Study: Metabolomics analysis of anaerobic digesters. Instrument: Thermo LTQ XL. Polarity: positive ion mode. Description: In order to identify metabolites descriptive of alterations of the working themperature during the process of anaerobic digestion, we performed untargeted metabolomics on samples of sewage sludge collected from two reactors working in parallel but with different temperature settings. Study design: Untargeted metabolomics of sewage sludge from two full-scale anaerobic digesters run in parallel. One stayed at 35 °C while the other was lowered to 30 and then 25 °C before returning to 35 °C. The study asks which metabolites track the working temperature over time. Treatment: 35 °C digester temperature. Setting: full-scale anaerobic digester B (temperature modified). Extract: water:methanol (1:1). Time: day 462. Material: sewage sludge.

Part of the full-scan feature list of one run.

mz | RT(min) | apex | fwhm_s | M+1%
212.087 | 14.55 | 9.3e3 | 15 | -
158.012 | 14.56 | 2.6e5 | 12 | -
219.013 | 14.56 | 8.3e3 | 8 | -
164.120 | 14.58 | 2.0e4 | 20 | -
105.042 | 14.58 | 1.6e4 | 5 | -
98.975 | 14.59 | 4.7e4 | 4 | -
164.102 | 14.59 | 3.1e4 | 10 | -
201.020 | 14.59 | 1.9e4 | 7 | -
436.944 | 14.59 | 1.2e4 | 19 | -
107.031 | 14.59 | 1.1e4 | 17 | -
164.125 | 14.59 | 1.0e4 | 7 | -
158.012 | 14.61 | 3.4e5 | 3 | -
419.276 | 14.62 | 3.1e4 | 38 | -
241.528 | 14.64 | 2.9e4 | 35 | -
339.970 | 14.64 | 1.2e4 | 12 | -
321.957 | 14.64 | 7.7e3 | 9 | -
98.975 | 14.65 | 4.1e4 | 4 | -
286.107 | 14.65 | 1.5e4 | 25 | -
192.052 | 14.65 | 1.3e4 | 7 | -
286.122 | 14.65 | 1.2e4 | 9 | -
306.264 | 14.65 | 1.1e4 | 14 | -
181.025 | 14.65 | 9.6e3 | 5 | -
165.109 | 14.67 | 3.6e5 | 14 | -
260.044 | 14.67 | 2.0e5 | 55 | -
354.941 | 14.67 | 7.8e4 | 70 | -
474.974 | 14.67 | 3.5e4 | 32 | -
237.979 | 14.67 | 2.6e4 | 45 | -
356.472 | 14.67 | 2.3e4 | 24 | -
223.010 | 14.67 | 2.0e4 | 43 | -
320.978 | 14.67 | 1.7e4 | 33 | -
83.060 | 14.67 | 1.7e4 | 25 | -
320.523 | 14.67 | 1.5e4 | 24 | -
146.099 | 14.67 | 1.5e4 | 21 | -
193.143 | 14.67 | 1.3e4 | 60 | -
284.011 | 14.67 | 1.2e4 | 8 | -
192.544 | 14.67 | 1.1e4 | 27 | -
135.101 | 14.67 | 1.0e4 | 10 | -
384.082 | 14.68 | 4.8e4 | 32 | -
81.520 | 14.68 | 3.6e4 | 12 | -
572.942 | 14.68 | 1.9e4 | 33 | -
301.984 | 14.68 | 1.8e4 | 13 | -
143.994 | 14.68 | 1.4e4 | 28 | -
166.116 | 14.68 | 9.9e3 | 20 | -
98.975 | 14.70 | 5.2e4 | 11 | -
81.987 | 14.70 | 4.6e4 | 12 | -
197.955 | 14.70 | 1.5e4 | 31 | -
164.106 | 14.71 | 9.6e4 | 6 | -
204.016 | 14.71 | 7.5e4 | 50 | -
217.049 | 14.71 | 5.8e4 | 59 | -
377.007 | 14.71 | 4.3e4 | 51 | -
183.047 | 14.71 | 4.1e4 | 26 | -
164.120 | 14.71 | 1.6e4 | 7 | -
124.086 | 14.71 | 1.5e4 | 18 | -
219.022 | 14.71 | 1.1e4 | 15 | -
158.999 | 14.71 | 9.4e3 | 8 | -
228.493 | 14.71 | 8.6e3 | 9 | -
163.132 | 14.71 | 7.9e3 | 7 | -
256.964 | 14.73 | 2.5e5 | 48 | -
200.026 | 14.73 | 7.1e4 | 19 | -
414.953 | 14.73 | 6.9e4 | 39 | -
241.049 | 14.73 | 6.1e4 | 39 | -
182.031 | 14.73 | 3.4e4 | 57 | -
114.091 | 14.73 | 2.6e4 | 12 | -
166.112 | 14.73 | 2.1e4 | 52 | -
260.957 | 14.73 | 1.3e4 | 25 | -
181.031 | 14.73 | 1.1e4 | 12 | -
157.997 | 14.73 | 1.1e4 | 42 | -
86.517 | 14.73 | 8.9e3 | 10 | -
141.997 | 14.73 | 7.7e3 | 12 | -
255.989 | 14.74 | 2.0e4 | 26 | -
177.007 | 14.74 | 1.6e4 | 16 | -
200.014 | 14.76 | 2.1e4 | 17 | -
228.001 | 14.76 | 1.3e4 | 8 | -
322.989 | 14.76 | 8.3e3 | 9 | -
200.019 | 14.77 | 7.7e4 | 17 | -
200.041 | 14.77 | 2.2e4 | 30 | -
256.947 | 14.77 | 1.9e4 | 4 | -
286.121 | 14.77 | 1.9e4 | 24 | -
219.013 | 14.77 | 1.3e4 | 10 | -
325.072 | 14.77 | 1.2e4 | 7 | -
158.012 | 14.79 | 3.6e5 | 17 | -
358.012 | 14.79 | 3.2e4 | 22 | -
290.512 | 14.79 | 1.5e4 | 14 | -
199.941 | 14.79 | 1.5e4 | 51 | -
162.989 | 14.79 | 1.3e4 | 18 | -
112.895 | 14.79 | 1.2e4 | 12 | -
200.009 | 14.79 | 1.1e4 | 12 | -
256.973 | 14.80 | 8.9e4 | 92 | -
317.989 | 14.80 | 2.8e4 | 53 | -
141.005 | 14.80 | 2.7e4 | 14 | -
277.478 | 14.80 | 2.1e4 | 14 | -
200.005 | 14.80 | 1.0e4 | 16 | -
330.897 | 14.80 | 7.9e3 | 6 | -
316.001 | 14.82 | 6.7e4 | 53 | -
185.021 | 14.82 | 1.9e4 | 15 | -
201.020 | 14.82 | 1.5e4 | 37 | -
262.042 | 14.82 | 1.4e4 | 27 | -
207.489 | 14.82 | 1.1e4 | 6 | -
200.035 | 14.82 | 1.1e4 | 17 | -
139.989 | 14.82 | 1.0e4 | 18 | -
225.002 | 14.82 | 8.0e3 | 8 | -
146.094 | 14.83 | 2.5e4 | 13 | -
191.022 | 14.83 | 2.1e4 | 20 | -
523.302 | 14.83 | 1.4e4 | 31 | -
168.123 | 14.83 | 1.2e4 | 24 | -
159.015 | 14.84 | 1.1e4 | 19 | -
386.482 | 14.86 | 1.1e4 | 15 | -
185.058 | 14.86 | 1.0e4 | 9 | -
200.996 | 14.86 | 9.1e3 | 27 | -
455.349 | 14.86 | 8.1e3 | 13 | -
198.950 | 14.87 | 2.7e4 | 38 | -
307.488 | 14.87 | 2.6e4 | 32 | -
298.994 | 14.87 | 2.2e4 | 13 | -
159.999 | 14.87 | 2.1e4 | 27 | -
261.047 | 14.87 | 1.8e4 | 9 | -
199.180 | 14.87 | 1.3e4 | 36 | -
181.031 | 14.87 | 1.1e4 | 4 | -
259.060 | 14.87 | 9.9e3 | 34 | -
245.081 | 14.87 | 9.5e3 | 9 | -
157.975 | 14.87 | 7.9e3 | 6 | -
158.985 | 14.89 | 4.3e4 | 4 | -
256.951 | 14.89 | 2.2e4 | 29 | -
77.071 | 14.89 | 2.0e4 | 35 | -
96.921 | 14.89 | 1.5e4 | 50 | -
246.156 | 14.89 | 1.5e4 | 12 | -
66.149 | 14.89 | 1.4e4 | 129 | -
243.287 | 14.89 | 1.4e4 | 18 | -
512.929 | 14.89 | 1.1e4 | 22 | -
279.039 | 14.89 | 1.1e4 | 10 | -
221.021 | 14.89 | 9.6e3 | 8 | -
182.991 | 14.89 | 9.0e3 | 4 | -
567.328 | 14.89 | 8.4e3 | 9 | -
165.109 | 14.90 | 3.3e5 | 11 | -
147.112 | 14.90 | 3.0e4 | 18 | -
139.990 | 14.90 | 1.8e4 | 16 | -
257.968 | 14.90 | 1.4e4 | 12 | -
98.000 | 14.90 | 1.2e4 | 16 | -
185.046 | 14.90 | 1.1e4 | 31 | -
212.086 | 14.90 | 1.1e4 | 13 | -
194.652 | 14.90 | 9.6e3 | 9 | -
256.954 | 14.92 | 1.9e4 | 7 | -
496.956 | 14.92 | 1.6e4 | 32 | -
480.279 | 14.92 | 8.4e3 | 5 | -
90.526 | 14.93 | 1.9e4 | 14 | -
117.113 | 14.93 | 1.6e4 | 8 | -
142.034 | 14.93 | 9.2e3 | 15 | -
268.098 | 14.95 | 1.7e4 | 19 | -
139.986 | 14.95 | 1.4e4 | 12 | -
502.374 | 14.95 | 1.1e4 | 11 | -
193.143 | 14.95 | 9.9e3 | 19 | -
98.975 | 14.96 | 3.8e4 | 10 | -
158.986 | 14.96 | 2.7e4 | 11 | -
155.154 | 14.96 | 1.1e4 | 13 | -
158.000 | 14.96 | 1.0e4 | 18 | -
262.041 | 14.96 | 9.9e3 | 5 | -
158.993 | 14.96 | 9.3e3 | 6 | -
208.557 | 14.98 | 1.2e4 | 18 | -
82.026 | 14.98 | 1.0e4 | 5 | -
166.114 | 14.99 | 2.3e4 | 12 | -
192.052 | 14.99 | 1.5e4 | 18 | -
286.120 | 14.99 | 1.4e4 | 12 | -
207.488 | 14.99 | 1.1e4 | 16 | -
289.113 | 14.99 | 8.3e3 | 9 | -
166.106 | 15.01 | 1.7e5 | 106 | -
200.019 | 15.01 | 5.1e4 | 18 | -
218.996 | 15.01 | 3.4e4 | 35 | -
294.929 | 15.01 | 3.4e4 | 12 | -
365.970 | 15.01 | 9.7e3 | 9 | -
325.072 | 15.02 | 1.4e4 | 19 | -
436.945 | 15.02 | 1.2e4 | 12 | -
370.295 | 15.02 | 1.2e4 | 12 | -
131.162 | 15.04 | 1.4e4 | 72 | -
139.990 | 15.04 | 1.4e4 | 22 | -
165.109 | 15.05 | 3.1e5 | 7 | -
147.112 | 15.05 | 2.4e4 | 13 | -
124.086 | 15.05 | 1.8e4 | 17 | -
197.960 | 15.05 | 1.1e4 | 23 | -
167.110 | 15.05 | 1.1e4 | 20 | -
200.063 | 15.05 | 9.5e3 | 14 | -
100.112 | 15.05 | 7.7e3 | 9 | -
164.103 | 15.07 | 3.3e4 | 12 | -
164.140 | 15.07 | 1.6e4 | 29 | -
114.091 | 15.08 | 1.2e4 | 8 | -
306.264 | 15.08 | 8.2e3 | 7 | -
164.107 | 15.10 | 8.3e4 | 9 | -
98.975 | 15.10 | 4.5e4 | 9 | -
256.951 | 15.10 | 2.7e4 | 15 | -
200.009 | 15.10 | 1.2e4 | 4 | -
197.955 | 15.10 | 1.0e4 | 26 | -
306.996 | 15.10 | 9.7e3 | 10 | -
355.944 | 15.10 | 9.5e3 | 4 | -
162.989 | 15.10 | 9.3e3 | 9 | -
192.544 | 15.11 | 1.2e4 | 26 | -
98.965 | 15.11 | 8.8e3 | 11 | -
162.005 | 15.11 | 8.3e3 | 9 | -
184.990 | 15.11 | 8.2e3 | 5 | -
130.159 | 15.13 | 2.0e5 | 25 | -
200.027 | 15.13 | 5.1e4 | 13 | -
213.934 | 15.16 | 1.6e4 | 12 | -
286.106 | 15.16 | 1.3e4 | 24 | -
